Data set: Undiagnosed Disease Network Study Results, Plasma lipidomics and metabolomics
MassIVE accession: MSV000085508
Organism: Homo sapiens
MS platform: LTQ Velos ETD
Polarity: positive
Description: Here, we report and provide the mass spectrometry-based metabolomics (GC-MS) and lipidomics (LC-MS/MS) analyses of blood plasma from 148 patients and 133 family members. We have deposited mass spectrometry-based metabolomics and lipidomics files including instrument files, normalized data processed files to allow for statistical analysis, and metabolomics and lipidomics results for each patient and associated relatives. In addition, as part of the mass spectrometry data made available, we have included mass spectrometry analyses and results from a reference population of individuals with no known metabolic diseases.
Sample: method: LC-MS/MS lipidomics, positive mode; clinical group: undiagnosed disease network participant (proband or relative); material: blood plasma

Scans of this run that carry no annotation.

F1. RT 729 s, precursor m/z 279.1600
- 109.050	1
- 149.002	21
- 151.152	1
- 167.075	10
- 177.177	1
- 186.996	4
- 193.058	3
- 197.161	2
- 205.035	100
- 209.246	1
- 215.103	27
- 221.115	1
- 222.996	48
- 224.895	1
- 243.201	2
- 261.256	5

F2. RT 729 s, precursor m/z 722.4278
- 184.187	3
- 602.620	4
- 621.528	9
- 624.322	3
- 637.334	4
- 639.359	5
- 640.387	6
- 659.427	6
- 660.326	4
- 661.601	3
- 662.231	3
- 663.288	5
- 664.174	3
- 679.343	3
- 681.072	4
- 704.005	8
- 705.421	100
- 722.424	32

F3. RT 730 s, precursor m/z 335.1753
- 159.088	2
- 193.204	3
- 205.039	6
- 213.142	4
- 215.120	8
- 223.046	24
- 231.270	4
- 243.168	52
- 249.155	2
- 253.206	3
- 255.305	2
- 269.216	2
- 271.246	38
- 277.152	11
- 279.200	100
- 281.253	7
- 305.241	2
- 317.242	2

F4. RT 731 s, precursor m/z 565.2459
- 159.137	1
- 215.101	4
- 223.051	1
- 241.185	4
- 243.253	1
- 271.191	10
- 279.034	7
- 335.106	15
- 453.067	6
- 509.133	100
- 509.994	1

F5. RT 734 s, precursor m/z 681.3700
- 251.719	11
- 500.506	41
- 518.534	11
- 546.987	20
- 595.823	14
- 598.760	18
- 619.595	11
- 621.310	72
- 622.405	100
- 623.322	18
- 625.208	12
- 639.579	16
- 651.166	9
- 663.596	39
- 664.558	20
- 669.270	10
- 672.614	26
- 673.218	58

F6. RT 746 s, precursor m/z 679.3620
- 153.098	3
- 191.046	5
- 371.406	4
- 373.116	5
- 453.222	6
- 536.233	3
- 555.570	3
- 596.696	5
- 603.118	3
- 617.199	8
- 618.713	7
- 619.466	31
- 621.361	32
- 623.605	7
- 643.631	5
- 644.618	8
- 661.501	52
- 662.499	100

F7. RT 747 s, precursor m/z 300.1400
- 166.106	15
- 168.160	100
- 175.153	18
- 205.038	6
- 209.166	64
- 213.934	13
- 216.935	13
- 236.183	25
- 240.267	28
- 241.232	22
- 244.233	66
- 257.275	36
- 258.882	47
- 276.910	17
- 280.968	12
- 283.241	20
- 284.083	14

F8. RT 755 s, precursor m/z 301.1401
- 300.994	1
- 301.058	1
- 301.075	1
- 301.144	100
- 301.201	1
- 301.247	1

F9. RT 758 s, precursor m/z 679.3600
- 291.184	2
- 309.279	4
- 359.215	3
- 574.192	2
- 596.662	4
- 597.316	7
- 618.758	6
- 619.508	13
- 620.373	3
- 621.477	13
- 627.373	5
- 635.434	3
- 643.537	3
- 647.465	2
- 660.747	5
- 661.496	57
- 662.538	100
- 670.759	9

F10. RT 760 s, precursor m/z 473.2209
- 117.009	6
- 128.954	6
- 147.021	17
- 147.117	3
- 165.031	8
- 172.115	7
- 210.991	4
- 229.001	6
- 249.023	4
- 305.033	4
- 305.129	8
- 357.144	6
- 361.096	16
- 361.191	82
- 387.147	3
- 417.158	66
- 417.254	38
- 473.221	100

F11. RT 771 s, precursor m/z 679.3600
- 309.311	5
- 337.191	2
- 548.705	2
- 563.499	2
- 594.593	4
- 597.309	6
- 619.008	13
- 619.997	2
- 620.769	4
- 621.420	21
- 632.530	2
- 641.377	2
- 643.428	3
- 660.890	8
- 661.530	48
- 662.521	100
- 664.844	4
- 670.316	2

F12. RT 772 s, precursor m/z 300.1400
- 113.972	7
- 161.099	7
- 200.023	8
- 203.077	7
- 214.926	10
- 217.776	7
- 236.254	5
- 239.165	7
- 240.125	12
- 240.798	3
- 242.139	15
- 254.102	8
- 259.006	23
- 259.779	3
- 264.143	12
- 272.773	4
- 282.199	43
- 283.204	100

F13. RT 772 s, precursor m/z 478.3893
- 99.095	4
- 110.956	4
- 117.010	27
- 128.953	11
- 154.945	4
- 164.920	9
- 167.993	100
- 169.989	7
- 262.978	7
- 289.125	4
- 308.909	4
- 394.812	4
- 421.880	5
- 450.199	15
- 460.197	11

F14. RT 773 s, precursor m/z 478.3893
- 117.137	6
- 168.036	15
- 301.244	6
- 359.170	18
- 392.927	8
- 397.178	32
- 409.134	8
- 415.325	12
- 418.053	15
- 418.909	15
- 420.029	12
- 420.862	20
- 433.357	10
- 442.706	8
- 443.363	6
- 460.192	100
- 461.173	54
- 469.670	12

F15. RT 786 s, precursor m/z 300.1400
- 74.092	2
- 99.103	4
- 144.086	4
- 201.257	3
- 214.983	10
- 226.182	16
- 240.196	12
- 242.184	5
- 244.193	9
- 245.273	6
- 246.245	15
- 247.232	3
- 255.916	5
- 256.926	9
- 258.014	4
- 259.112	29
- 282.173	20
- 283.271	100

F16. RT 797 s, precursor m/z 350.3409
- 86.105	45
- 112.047	5
- 115.122	5
- 143.188	7
- 144.169	3
- 159.143	3
- 165.171	4
- 171.081	93
- 182.207	6
- 189.188	3
- 210.186	4
- 218.091	100
- 252.230	5
- 265.189	3
- 293.216	3
- 332.298	11

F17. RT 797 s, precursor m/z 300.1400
- 145.113	6
- 168.006	18
- 169.852	10
- 185.222	17
- 197.008	10
- 200.177	4
- 215.009	5
- 235.979	9
- 237.001	6
- 256.847	18
- 258.174	10
- 258.891	10
- 264.132	6
- 268.187	5
- 283.285	100

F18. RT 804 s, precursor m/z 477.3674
- 101.033	22
- 128.953	60
- 133.086	57
- 144.002	25
- 164.920	42
- 167.993	100
- 190.183	25
- 222.044	24
- 241.222	25
- 277.213	36
- 278.221	28
- 301.213	31
- 310.243	38
- 311.029	21
- 318.874	25
- 357.145	73
- 460.181	48

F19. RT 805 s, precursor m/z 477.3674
- 167.890	11
- 343.237	9
- 371.065	6
- 392.905	7
- 395.002	12
- 403.327	4
- 416.951	12
- 418.001	9
- 419.049	23
- 433.190	5
- 435.310	6
- 436.217	5
- 441.358	7
- 445.207	5
- 459.244	53
- 460.275	100
- 461.503	6
- 468.707	7

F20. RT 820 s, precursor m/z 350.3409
- 143.171	6
- 144.154	5
- 149.142	3
- 154.078	3
- 168.215	4
- 171.104	100
- 196.247	4
- 218.117	76
- 247.257	4
- 265.276	4
- 280.298	3
- 292.233	3
- 294.328	3
- 332.192	11

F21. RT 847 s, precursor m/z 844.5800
- 264.245	62
- 502.664	61
- 520.545	84
- 568.114	20
- 582.102	28
- 626.178	24
- 640.725	20
- 649.024	18
- 682.809	28
- 746.454	29
- 759.476	26
- 784.494	43
- 785.641	26
- 786.568	81
- 788.530	100
- 800.344	43
- 826.580	84
- 827.259	20

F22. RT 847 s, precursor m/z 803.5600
- 184.073	9
- 185.076	2
- 203.142	2
- 219.174	100
- 220.177	80
- 221.181	16
- 323.010	2
- 341.139	2
- 484.864	2
- 559.952	2
- 678.249	2
- 684.418	2

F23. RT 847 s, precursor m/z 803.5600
- 203.129	6
- 204.092	5
- 219.128	100
- 220.116	75
- 221.124	17
- 413.332	3
- 505.179	2
- 506.178	1
- 561.174	3
- 562.250	3
- 618.275	1
- 674.395	2
- 728.434	1
- 729.583	5
- 730.446	9
- 784.263	2
- 785.361	11
- 786.469	48

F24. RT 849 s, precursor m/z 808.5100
- 152.007	21
- 153.010	2
- 219.174	12
- 220.178	7
- 241.156	11
- 242.160	6
- 370.173	49
- 371.177	36
- 372.179	4
- 588.341	16
- 589.344	40
- 590.347	9
- 807.004	1
- 808.514	100

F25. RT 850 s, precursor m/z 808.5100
- 241.190	8
- 242.186	4
- 370.204	43
- 371.168	33
- 372.160	4
- 588.424	43
- 589.353	100
- 590.297	18

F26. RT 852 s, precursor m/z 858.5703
- 422.118	27
- 604.422	16
- 640.246	100
- 673.477	18
- 695.969	5
- 738.567	11
- 773.263	8
- 776.407	6
- 778.659	13
- 796.118	7
- 798.379	23
- 799.302	8
- 800.424	16
- 801.256	9
- 808.436	9
- 822.522	49
- 840.593	33
- 841.421	11

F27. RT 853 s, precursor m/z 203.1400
- 57.029	7
- 83.088	2
- 123.108	13
- 142.120	13
- 143.067	100
- 145.065	9
- 151.090	5
- 157.187	12
- 159.073	12
- 160.987	56
- 162.041	67
- 167.090	3
- 174.192	3
- 175.124	55
- 179.849	3
- 185.130	41

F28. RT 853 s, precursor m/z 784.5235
- 133.085	13
- 171.133	7
- 184.073	76
- 190.866	6
- 219.172	9
- 236.998	16
- 239.013	38
- 290.695	6
- 309.279	100
- 353.301	6
- 610.322	9
- 732.012	7
- 760.809	6
- 784.519	71

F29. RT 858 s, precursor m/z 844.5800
- 264.319	100
- 283.206	42
- 520.471	86
- 570.264	19
- 584.456	18
- 645.685	19
- 648.784	18
- 658.349	20
- 682.813	24
- 724.584	62
- 759.303	42
- 762.324	32
- 769.130	38
- 784.492	53
- 785.565	96
- 786.567	37
- 826.604	51
- 827.550	67

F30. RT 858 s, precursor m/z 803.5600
- 155.005	2
- 184.073	12
- 185.078	2
- 202.792	1
- 219.174	100
- 219.886	2
- 220.177	85
- 221.180	16
- 241.925	2
- 255.162	2
- 314.868	2
- 347.284	2
- 413.265	4
- 436.670	2
- 656.886	2
- 685.775	2

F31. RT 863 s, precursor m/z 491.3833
- 121.945	26
- 128.953	83
- 160.894	28
- 164.920	100
- 235.766	28
- 248.896	31
- 370.312	44
- 371.163	96
- 376.284	27
- 408.357	33
- 472.771	33
- 473.452	89
- 475.986	29

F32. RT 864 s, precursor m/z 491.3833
- 133.068	9
- 210.903	7
- 252.285	10
- 253.294	9
- 311.284	7
- 349.203	8
- 358.203	6
- 370.339	7
- 385.234	6
- 393.227	7
- 409.099	17
- 430.934	18
- 432.196	14
- 433.149	12
- 455.354	11
- 472.516	37
- 473.461	100
- 483.162	99

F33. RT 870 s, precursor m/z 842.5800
- 722.580	100
- 723.605	38
- 733.705	16
- 738.485	20
- 739.264	34
- 742.023	15
- 757.245	21
- 779.679	15
- 782.636	31
- 783.633	70
- 784.661	25
- 785.438	35
- 798.334	20
- 799.717	20
- 806.600	20
- 807.629	12
- 824.334	85
- 825.544	58

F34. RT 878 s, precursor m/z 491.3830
- 95.085	41
- 109.100	43
- 128.953	94
- 147.958	39
- 164.920	100
- 251.048	33
- 252.267	51
- 285.321	36
- 294.199	35
- 301.218	40
- 357.145	46
- 371.162	98
- 373.291	33
- 473.454	72

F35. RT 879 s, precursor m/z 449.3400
- 86.118	27
- 100.118	16
- 141.087	88
- 142.126	45
- 143.180	16
- 289.119	19
- 290.205	71
- 291.138	69
- 307.211	11
- 308.251	79
- 309.184	100
- 367.044	16
- 389.006	37
- 391.086	14
- 393.126	18
- 431.243	97
- 432.098	13
- 432.959	16

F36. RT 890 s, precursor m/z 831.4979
- 203.006	2
- 264.939	3
- 282.955	100
- 549.441	36
- 571.458	37
- 572.152	1
- 575.259	3
- 577.327	1
- 589.449	5
- 595.317	1
- 669.484	1
- 813.397	2

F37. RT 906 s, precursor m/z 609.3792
- 97.062	3
- 99.037	3
- 102.944	3
- 133.086	6
- 166.084	3
- 178.892	3
- 184.073	100
- 185.076	10
- 188.843	3
- 233.184	4
- 309.278	22
- 310.281	19
- 363.171	12
- 390.418	4
- 444.848	4
- 471.361	8
- 486.796	4
- 585.183	3

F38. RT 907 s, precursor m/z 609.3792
- 184.063	44
- 185.123	6
- 309.369	15
- 310.319	9
- 403.337	3
- 419.334	7
- 471.448	14
- 475.359	9
- 521.420	3
- 535.325	3
- 548.660	8
- 549.457	14
- 551.076	12
- 552.218	5
- 553.318	10
- 590.552	53
- 591.475	100
- 592.467	65

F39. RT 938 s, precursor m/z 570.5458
- 121.125	5
- 123.099	6
- 135.084	7
- 137.099	5
- 149.110	4
- 207.158	4
- 225.161	50
- 254.242	21
- 271.311	7
- 272.276	100
- 328.296	17
- 371.168	14
- 478.464	4
- 496.510	12
- 513.159	6
- 514.245	34
- 552.555	5
- 553.394	19

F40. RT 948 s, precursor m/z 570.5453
- 121.042	5
- 123.113	5
- 137.172	6
- 151.132	4
- 172.166	3
- 207.244	4
- 225.164	53
- 254.296	26
- 272.275	100
- 273.159	3
- 328.309	17
- 371.275	7
- 478.501	7
- 496.602	15
- 513.349	5
- 514.272	26
- 552.333	6
- 553.491	15

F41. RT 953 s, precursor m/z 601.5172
- 145.110	8
- 149.103	7
- 161.133	7
- 163.128	15
- 175.115	10
- 187.162	7
- 201.165	7
- 239.195	17
- 263.187	11
- 265.222	13
- 271.261	13
- 289.255	19
- 313.280	12
- 319.248	12
- 327.260	9
- 345.280	73
- 527.470	17
- 601.526	100

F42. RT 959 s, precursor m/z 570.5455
- 121.104	4
- 123.148	5
- 125.163	2
- 135.098	9
- 149.144	5
- 151.131	3
- 153.080	3
- 158.193	4
- 172.221	2
- 207.208	5
- 225.178	45
- 254.301	19
- 271.319	8
- 272.293	100
- 283.261	2
- 328.333	15
- 496.517	12
- 553.449	4

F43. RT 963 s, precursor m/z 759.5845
- 98.922	6
- 141.848	5
- 149.043	9
- 173.009	6
- 184.073	100
- 185.077	8
- 221.081	7
- 248.278	6
- 251.879	6
- 281.050	19
- 282.051	5
- 341.017	11
- 342.018	10
- 415.038	8
- 429.087	6
- 448.453	6
- 473.365	5
- 522.199	6

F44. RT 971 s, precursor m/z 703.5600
- 184.060	100
- 185.032	26
- 186.047	9
- 684.608	6
- 685.607	10

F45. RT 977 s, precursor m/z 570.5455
- 121.151	5
- 123.055	5
- 125.169	3
- 135.027	10
- 137.061	6
- 149.123	5
- 151.149	3
- 172.094	4
- 207.254	5
- 225.152	51
- 254.234	21
- 271.223	9
- 272.256	100
- 328.275	14
- 371.113	6
- 496.560	14
- 514.628	4
- 553.338	13

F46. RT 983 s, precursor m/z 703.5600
- 184.008	100
- 185.039	31
- 186.069	11
- 684.630	5
- 685.604	16
- 695.145	1

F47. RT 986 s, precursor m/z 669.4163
- 264.989	10
- 283.346	13
- 396.361	7
- 529.115	6
- 552.872	5
- 565.607	6
- 571.407	6
- 584.913	5
- 609.639	9
- 611.427	100
- 612.837	5
- 625.593	5
- 627.580	5
- 638.128	6
- 650.838	11
- 651.646	22
- 652.567	12
- 660.641	15

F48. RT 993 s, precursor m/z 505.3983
- 125.092	4
- 211.086	5
- 300.935	8
- 370.408	4
- 393.260	4
- 421.060	6
- 423.046	5
- 445.430	14
- 447.159	5
- 457.295	6
- 462.015	5
- 469.394	8
- 486.573	7
- 487.551	48
- 488.372	18
- 493.729	6
- 496.848	100
- 497.501	30

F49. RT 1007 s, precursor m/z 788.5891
- 184.013	21
- 502.423	4
- 521.483	1
- 524.300	2
- 526.310	3
- 577.495	4
- 603.583	4
- 605.388	3
- 647.552	35
- 679.502	2
- 728.378	5
- 729.597	9
- 730.537	100
- 731.146	4
- 752.627	4
- 759.184	2
- 770.558	5
- 771.662	11

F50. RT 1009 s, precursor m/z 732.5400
- 184.018	100
- 185.037	25
- 186.025	9
- 570.621	5
- 591.523	5
- 592.601	11

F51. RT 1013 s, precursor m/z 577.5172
- 121.063	8
- 123.066	8
- 135.084	15
- 137.122	12
- 149.171	10
- 151.196	9
- 163.171	5
- 165.182	6
- 219.170	10
- 221.263	6
- 237.185	44
- 239.158	47
- 247.207	21
- 265.218	100
- 267.224	21
- 293.225	7
- 321.287	15
- 503.467	21

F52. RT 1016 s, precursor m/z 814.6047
- 146.981	24
- 167.069	4
- 184.073	100
- 277.964	4
- 282.888	4
- 476.316	9
- 502.330	16
- 509.765	3
- 573.478	4
- 595.464	8
- 609.485	8
- 613.994	4
- 631.469	59
- 719.437	5
- 754.498	26
- 755.468	6
- 796.576	4
- 797.583	4

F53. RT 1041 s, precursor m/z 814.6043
- 91.053	3
- 100.139	5
- 109.101	5
- 184.073	100
- 185.077	6
- 220.973	4
- 230.021	4
- 341.305	14
- 342.307	16
- 343.311	8
- 504.298	4
- 516.529	3
- 535.946	4
- 594.202	4
- 628.532	4
- 629.541	19
- 796.577	5
- 797.561	4

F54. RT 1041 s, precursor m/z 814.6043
- 184.077	1
- 627.582	6
- 628.702	11
- 629.596	48
- 673.682	2
- 755.607	3
- 756.624	100
- 796.750	2
- 797.638	2

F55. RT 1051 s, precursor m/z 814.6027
- 502.335	1
- 627.576	12
- 628.631	23
- 629.564	100
- 672.901	1
- 673.597	8
- 756.544	53

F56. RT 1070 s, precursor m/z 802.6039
- 104.106	4
- 146.981	18
- 160.203	2
- 184.073	100
- 185.077	12
- 225.909	2
- 283.259	3
- 292.803	3
- 411.420	2
- 444.218	19
- 445.219	10
- 450.316	3
- 618.519	8
- 619.528	47
- 638.345	3
- 653.441	5
- 683.448	10
- 720.453	12

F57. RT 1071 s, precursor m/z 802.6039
- 184.085	3
- 444.206	2
- 503.304	4
- 504.332	1
- 603.548	5
- 619.471	3
- 661.723	1
- 682.591	2
- 683.494	2
- 720.518	5
- 742.538	14
- 743.509	42
- 744.533	100
- 759.463	2
- 766.512	2
- 783.863	2
- 784.767	3
- 785.690	1

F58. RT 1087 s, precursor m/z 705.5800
- 184.037	100
- 185.025	29
- 186.045	8
- 686.599	7
- 687.617	11

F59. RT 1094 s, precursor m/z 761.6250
- 184.091	72
- 281.013	9
- 478.384	12
- 521.302	11
- 523.316	90
- 578.557	22
- 592.542	11
- 593.447	20
- 621.728	10
- 634.175	17
- 637.591	11
- 701.374	9
- 702.620	35
- 703.559	64
- 732.763	17
- 741.614	10
- 743.651	100
- 744.813	18

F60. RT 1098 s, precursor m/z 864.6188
- 394.880	1
- 520.595	2
- 521.665	3
- 522.511	10
- 527.536	1
- 528.388	1
- 540.584	2
- 599.654	1
- 679.712	3
- 681.389	1
- 702.637	2
- 732.832	9
- 733.713	38
- 805.621	4
- 806.618	100
- 807.286	2
- 844.492	2
- 846.743	30

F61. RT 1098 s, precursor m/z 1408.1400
- 367.101	2
- 685.549	3
- 686.611	3
- 687.629	1
- 703.601	87
- 704.580	100
- 705.561	25
- 717.618	3
- 718.605	4
- 719.681	1
- 807.757	1
- 886.067	6
- 886.718	53
- 887.652	77
- 888.640	25

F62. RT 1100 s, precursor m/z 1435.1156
- 685.520	2
- 703.507	54
- 704.588	1
- 717.539	3
- 732.527	78
- 733.520	1
- 746.513	9
- 835.633	1
- 856.536	1
- 886.650	2
- 915.545	100
- 916.620	2

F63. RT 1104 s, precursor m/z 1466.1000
- 732.602	58
- 733.576	100
- 734.568	49
- 746.605	8
- 747.615	15
- 748.634	7
- 915.654	2
- 916.675	7
- 917.691	4
- 1406.171	2
- 1407.105	5

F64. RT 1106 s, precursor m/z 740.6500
- 184.002	100
- 185.022	23
- 186.045	7
- 502.366	2
- 599.623	3
- 710.977	4
- 721.709	3
- 722.787	13
- 723.576	1

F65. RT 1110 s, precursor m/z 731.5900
- 124.999	2
- 184.073	100
- 185.076	26
- 186.077	11

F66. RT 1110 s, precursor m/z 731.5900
- 184.097	100
- 185.060	28
- 186.178	9
- 713.741	15

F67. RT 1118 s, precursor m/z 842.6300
- 184.114	2
- 275.697	1
- 478.403	1
- 504.387	2
- 554.373	2
- 586.178	1
- 605.502	1
- 657.703	4
- 659.447	2
- 745.586	2
- 783.512	36
- 784.616	100
- 804.581	63
- 805.691	11
- 813.208	1
- 820.506	1
- 824.909	1

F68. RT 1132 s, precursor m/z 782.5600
- 166.148	2
- 184.089	95
- 464.249	1
- 526.473	4
- 597.513	1
- 598.551	8
- 599.552	19
- 721.520	4
- 722.565	41
- 723.569	100
- 724.555	2

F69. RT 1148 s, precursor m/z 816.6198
- 184.022	100
- 502.418	2
- 504.311	6
- 505.367	2
- 506.534	5
- 526.335	3
- 527.327	2
- 531.476	2
- 550.352	15
- 631.602	46
- 633.595	2
- 675.445	39
- 688.138	5
- 693.591	2
- 757.498	11
- 758.578	63
- 773.592	7
- 799.650	6

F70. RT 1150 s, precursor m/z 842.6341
- 184.199	3
- 503.736	2
- 533.079	1
- 655.565	1
- 657.704	5
- 659.565	12
- 781.769	1
- 783.487	89
- 784.618	100
- 807.743	2
- 824.982	1

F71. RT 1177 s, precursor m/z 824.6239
- 124.999	4
- 140.186	2
- 157.856	2
- 162.955	2
- 184.073	100
- 185.076	21
- 186.077	8
- 198.089	21
- 271.856	2
- 273.217	2
- 278.310	2
- 303.173	2
- 326.397	2
- 479.480	2
- 543.870	2
- 555.212	2
- 574.118	2
- 594.050	2

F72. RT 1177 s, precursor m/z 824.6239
- 184.094	25
- 185.037	8
- 186.148	3
- 198.138	5
- 221.166	1
- 462.407	3
- 476.401	2
- 528.247	2
- 625.822	2
- 641.518	5
- 682.777	2
- 683.653	2
- 689.395	2
- 764.642	10
- 765.561	100
- 766.724	52
- 785.948	2
- 788.653	2

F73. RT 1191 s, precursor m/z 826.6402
- 184.233	27
- 308.172	10
- 462.467	11
- 463.450	8
- 603.552	13
- 627.677	20
- 641.460	12
- 643.578	7
- 764.553	7
- 765.774	10
- 766.877	15
- 767.531	100
- 768.602	93
- 790.616	11
- 794.601	14
- 796.425	8
- 797.345	8
- 808.748	12

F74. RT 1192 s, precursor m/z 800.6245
- 184.049	78
- 185.002	13
- 185.992	3
- 440.245	3
- 464.386	5
- 492.406	5
- 493.376	2
- 502.357	5
- 520.131	2
- 528.383	2
- 601.508	3
- 676.599	6
- 740.751	2
- 741.736	14
- 742.569	100
- 756.746	2
- 770.981	2
- 782.606	4
